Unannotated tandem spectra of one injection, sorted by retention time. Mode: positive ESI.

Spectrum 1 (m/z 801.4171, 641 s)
635.515 | 130; 634.512 | 407; 633.507 | 999; 545.454 | 44; 523.476 | 65; 383.316 | 37; 355.288 | 52

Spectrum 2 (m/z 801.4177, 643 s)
635.510 | 106; 634.511 | 440; 633.507 | 999; 545.447 | 42; 523.473 | 53; 405.301 | 33; 377.265 | 53; 355.284 | 46

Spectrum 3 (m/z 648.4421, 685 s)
648.440 | 999; 646.550 | 331; 645.540 | 496; 632.425 | 74; 273.188 | 77

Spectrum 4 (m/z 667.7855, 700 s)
667.788 | 999; 651.434 | 68; 423.266 | 48; 175.137 | 61

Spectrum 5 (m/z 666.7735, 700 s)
666.770 | 999; 135.001 | 127

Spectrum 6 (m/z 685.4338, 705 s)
685.436 | 999

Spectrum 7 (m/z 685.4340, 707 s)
685.436 | 999; 685.267 | 8

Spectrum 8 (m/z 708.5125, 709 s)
706.473 | 62; 686.456 | 57; 664.457 | 429; 663.453 | 662; 609.400 | 98; 608.395 | 347; 607.393 | 999; 553.344 | 62; 552.336 | 301; 551.330 | 888; 496.272 | 215; 495.267 | 630; 439.207 | 80; 184.076 | 61

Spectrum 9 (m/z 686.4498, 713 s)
686.450 | 999; 670.762 | 52; 226.949 | 43

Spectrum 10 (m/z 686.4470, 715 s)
686.450 | 999; 684.445 | 51; 683.443 | 48; 670.755 | 55

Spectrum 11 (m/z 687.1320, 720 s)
687.136 | 999; 685.435 | 464; 560.524 | 55; 467.313 | 48

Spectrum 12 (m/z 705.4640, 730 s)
705.466 | 999; 691.462 | 84; 475.291 | 99; 423.266 | 81

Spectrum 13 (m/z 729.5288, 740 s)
727.465 | 89; 707.149 | 55; 686.444 | 78; 685.441 | 82; 663.551 | 81; 662.543 | 499; 661.539 | 999; 412.350 | 61; 383.313 | 129

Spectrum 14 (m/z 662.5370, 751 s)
662.540 | 999; 574.478 | 96; 573.489 | 75; 552.500 | 79; 551.506 | 240; 406.305 | 74; 405.299 | 169; 384.322 | 153; 383.318 | 652; 239.238 | 156; 95.087 | 77

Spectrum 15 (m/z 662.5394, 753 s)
662.542 | 999; 591.498 | 55; 573.490 | 128; 552.510 | 149; 551.509 | 187; 405.302 | 239; 384.316 | 113; 383.316 | 387; 355.291 | 126; 239.230 | 69

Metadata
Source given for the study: food fermentation metagenome
Acquired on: maXis
Preparation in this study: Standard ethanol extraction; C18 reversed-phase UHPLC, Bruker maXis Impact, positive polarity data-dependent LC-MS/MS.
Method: maXis Impact, C18 RP-UHPLC, positive mode LC-MS/MS
Extract: ethanol
Project: GFOP - Food - Plate4 fermented
